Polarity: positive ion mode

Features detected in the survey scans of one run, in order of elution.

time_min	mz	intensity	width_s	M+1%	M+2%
9.05	281.105	1.6e1	4	-	-
9.05	149.952	7.7e0	7	-	-
9.05	223.997	6.1e0	4	-	-
9.06	466.221	2.5e1	5	-	-
9.06	369.168	1.7e1	3	-	-
9.06	140.997	1.4e1	4	-	-
9.06	145.929	1.1e1	5	-	-
9.06	275.901	6.7e0	5	-	-
9.06	125.970	5.1e0	3	-	-
9.07	110.017	2.6e1	7	-	-
9.07	241.889	2.0e1	3	-	-
9.07	182.981	1.7e1	5	-	-
9.07	112.522	1.1e1	6	-	-
9.07	195.920	4.1e0	4	-	-
9.07	154.993	2.0e1	2	-	-
9.07	130.004	8.4e0	3	-	-
9.07	192.998	4.1e0	8	-	-
9.07	455.199	3.0e0	5	-	-
9.08	389.202	2.2e1	3	-	-
9.08	417.249	3.0e0	6	-	-
9.08	105.960	3.0e0	5	-	-
9.09	111.519	2.1e1	16	-	-
9.09	140.965	9.3e0	5	-	-
9.09	108.958	3.0e0	2	-	-
9.10	102.090	6.1e0	6	-	-
9.11	241.886	1.3e1	4	-	-
9.11	101.007	5.1e0	6	-	-
9.12	267.121	2.0e1	5	-	-
9.12	475.251	1.1e1	4	-	-
9.13	143.959	1.8e1	6	-	-
9.13	129.066	3.0e0	4	-	-
9.14	101.509	5.1e0	4	-	-
9.14	427.113	3.0e0	5	-	-
9.15	153.978	6.9e0	4	-	-
9.15	245.856	5.1e0	4	-	-
9.16	139.990	1.9e1	3	-	-
9.16	165.984	9.1e0	11	-	-
9.17	228.191	4.1e0	6	-	-
9.18	114.973	1.2e1	9	-	-
9.18	130.008	1.2e1	4	-	-
9.18	440.095	3.0e0	4	-	-
9.18	149.024	6.4e0	8	-	-
9.18	146.967	5.1e0	5	-	-
9.19	163.985	3.0e0	3	-	-
9.21	154.991	1.6e1	3	-	-
9.22	141.001	1.2e1	4	-	-
9.23	115.962	1.8e1	8	-	-
9.23	114.965	1.0e1	4	-	-
9.23	144.983	1.0e1	3	-	-
9.23	101.514	5.1e0	4	-	-
9.23	425.152	1.0e1	4	-	-
9.23	176.976	9.1e0	7	-	-
9.23	147.063	8.1e0	4	-	-
9.24	100.509	2.8e1	48	-	-
9.24	113.015	1.2e1	8	-	-
9.24	171.151	4.1e0	8	-	-
9.25	241.890	1.7e1	11	-	-
9.25	275.201	1.0e1	4	-	-
9.26	112.958	1.1e1	5	-	-
9.26	407.809	3.0e0	3	-	-
9.27	171.994	1.7e1	3	-	-
9.27	140.964	9.1e0	3	-	-
9.28	158.003	1.7e1	3	-	-
9.28	256.890	4.1e0	4	-	-
9.29	274.865	3.0e0	6	-	-
9.29	147.962	7.1e0	3	-	-
9.29	101.507	4.1e0	3	-	-
9.30	110.520	7.1e0	5	-	-
9.30	102.127	5.1e0	5	-	-
9.30	204.980	4.9e0	4	-	-
9.31	149.960	8.1e0	5	-	-
9.32	184.989	2.0e1	5	-	-
9.32	337.273	3.0e0	5	-	-
9.33	113.020	1.4e1	5	-	-
9.33	144.991	5.1e0	5	-	-
9.34	170.974	3.0e0	6	-	-
9.35	195.921	3.0e0	5	-	-
9.35	113.521	3.0e0	5	-	-
9.36	146.982	4.1e0	4	-	-
9.37	169.977	1.9e1	7	-	-
9.37	101.069	6.8e0	4	-	-
9.38	223.995	4.1e0	4	-	-
9.38	239.895	4.1e0	5	-	-
9.39	115.970	1.8e1	5	-	-
9.39	117.960	1.0e1	3	-	-
9.40	204.965	4.1e0	7	-	-
9.41	126.958	6.4e0	7	-	-
9.41	109.021	3.0e0	7	-	-
9.42	176.965	5.5e0	4	-	-
9.43	100.010	9.1e0	9	-	-
9.43	102.019	8.5e0	6	-	-
9.44	113.015	1.0e1	2	-	-
9.45	260.885	5.1e0	4	-	-
9.45	130.003	1.2e1	5	-	-
9.45	124.957	6.5e0	4	-	-
9.48	158.001	1.6e1	4	-	-
9.48	171.993	1.6e1	5	-	-
9.48	327.021	5.1e0	4	-	-
9.50	199.984	8.4e0	6	-	-
9.50	161.971	5.1e0	3	-	-
